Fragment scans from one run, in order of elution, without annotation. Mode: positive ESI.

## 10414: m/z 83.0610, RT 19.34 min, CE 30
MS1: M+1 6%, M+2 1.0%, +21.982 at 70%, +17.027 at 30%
55.0550 1
56.0503 5
83.0611 100

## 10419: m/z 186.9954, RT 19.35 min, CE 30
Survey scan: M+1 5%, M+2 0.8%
104.9928 100

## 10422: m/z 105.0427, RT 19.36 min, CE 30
57.9874 46
60.0814 100
61.0849 77
79.0549 56
92.9831 48

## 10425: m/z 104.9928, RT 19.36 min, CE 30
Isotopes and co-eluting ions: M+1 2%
54.9590 87
61.0849 100
73.0635 91
91.9213 100
91.9731 90

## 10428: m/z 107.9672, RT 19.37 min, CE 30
72.0360 29
80.0501 62
81.0454 100

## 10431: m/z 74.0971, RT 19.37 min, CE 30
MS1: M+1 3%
56.0503 11
57.0343 5
57.0455 2
74.0972 100

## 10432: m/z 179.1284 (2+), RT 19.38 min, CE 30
67.0550 14
84.0814 100
85.0654 22
120.0478 13
142.0863 7
147.6126 61
148.1144 8
152.0707 25
161.0742 10
169.0972 11
179.1286 74
228.1709 85
229.1549 61
340.2232 31

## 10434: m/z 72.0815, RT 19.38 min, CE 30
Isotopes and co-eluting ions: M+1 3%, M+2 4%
55.0550 11
56.0502 1
57.0580 5
70.0659 1
72.0815 100

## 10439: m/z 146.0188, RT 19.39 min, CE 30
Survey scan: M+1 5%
57.0341 100
72.0787 36
82.9079 34
84.0815 40
86.0604 46
87.0446 35

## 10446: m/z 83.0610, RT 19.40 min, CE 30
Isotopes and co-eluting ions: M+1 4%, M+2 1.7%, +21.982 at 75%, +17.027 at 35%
55.0549 1
56.0502 6
83.0610 100

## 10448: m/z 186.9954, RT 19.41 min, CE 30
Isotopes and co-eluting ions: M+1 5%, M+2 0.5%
104.9928 100

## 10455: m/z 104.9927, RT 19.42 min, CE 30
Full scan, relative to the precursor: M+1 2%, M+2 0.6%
61.0848 89
79.0548 100

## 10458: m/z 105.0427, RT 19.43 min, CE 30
59.0691 56
60.0815 100
61.0848 62
71.8760 37
79.0548 60
103.0549 53

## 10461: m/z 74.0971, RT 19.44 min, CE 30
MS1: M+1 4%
56.0503 11
57.0342 6
57.0455 3
74.0972 100

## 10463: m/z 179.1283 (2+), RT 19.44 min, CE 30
67.0549 15
84.0814 100
85.0654 20
120.0479 18
142.0864 8
147.6125 60
148.1143 8
152.0706 28
161.0740 12
179.1286 85
183.1493 10
228.1707 82
229.1547 68
340.2233 31

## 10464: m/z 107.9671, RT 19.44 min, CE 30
80.0501 68
81.0454 100

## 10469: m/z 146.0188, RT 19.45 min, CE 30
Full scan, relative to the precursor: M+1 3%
56.0502 39
57.0343 100
62.0731 33
84.0719 33
86.0606 53
87.0446 45
97.0550 34
112.8772 32
113.9855 43
119.8691 34

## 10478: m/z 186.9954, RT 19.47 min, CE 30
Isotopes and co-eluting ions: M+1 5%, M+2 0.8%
104.9928 100

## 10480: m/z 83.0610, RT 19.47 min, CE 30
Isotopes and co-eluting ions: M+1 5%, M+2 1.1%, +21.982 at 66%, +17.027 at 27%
55.0550 1
56.0502 4
83.0610 100

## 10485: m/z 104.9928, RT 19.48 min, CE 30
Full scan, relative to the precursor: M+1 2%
61.0849 100
79.0549 72
95.8727 58
98.1080 55

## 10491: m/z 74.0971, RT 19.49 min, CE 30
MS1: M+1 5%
56.0502 9
57.0343 5
57.0455 3
74.0971 100

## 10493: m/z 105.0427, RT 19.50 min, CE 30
61.0848 100
79.0548 67

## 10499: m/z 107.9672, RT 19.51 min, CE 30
53.0393 29
80.0500 38
81.0452 100

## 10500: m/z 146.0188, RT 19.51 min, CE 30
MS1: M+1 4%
57.0342 100
86.0607 58
129.0109 42

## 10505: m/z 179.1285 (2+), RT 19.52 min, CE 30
67.0549 11
84.0814 100
85.0654 18
120.0114 8
120.0478 22
138.0586 9
142.0865 8
147.6125 56
152.0706 24
161.0742 15
179.1283 67
228.1708 74
229.1548 57
340.2229 26

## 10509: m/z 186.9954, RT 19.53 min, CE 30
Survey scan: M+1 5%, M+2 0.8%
104.9928 100

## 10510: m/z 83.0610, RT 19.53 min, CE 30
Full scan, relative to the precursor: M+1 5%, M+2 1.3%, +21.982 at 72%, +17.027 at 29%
55.0550 1
56.0502 5
83.0610 100

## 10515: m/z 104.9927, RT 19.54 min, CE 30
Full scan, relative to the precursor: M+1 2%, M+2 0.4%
60.0815 68
61.0848 100

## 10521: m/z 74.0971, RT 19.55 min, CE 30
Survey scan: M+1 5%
56.0502 12
57.0342 6
57.0455 4
74.0971 100

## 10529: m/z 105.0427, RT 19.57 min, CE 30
58.9876 41
60.0815 97
61.0848 100
61.9003 40
79.0550 70

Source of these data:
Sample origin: Mus musculus
MS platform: Thermo Q Exactive HF-X Orbitrap
Study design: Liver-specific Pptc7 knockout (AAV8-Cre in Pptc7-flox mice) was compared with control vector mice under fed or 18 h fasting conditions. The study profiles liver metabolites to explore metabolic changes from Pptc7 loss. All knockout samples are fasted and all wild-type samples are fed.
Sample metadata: material: Liver; method: HILIC positive mode; treatment: fasting 18 h; extract: acetonitrile/methanol/water 4/4/2; genotype: hepatic Pptc7 knockout
Dataset: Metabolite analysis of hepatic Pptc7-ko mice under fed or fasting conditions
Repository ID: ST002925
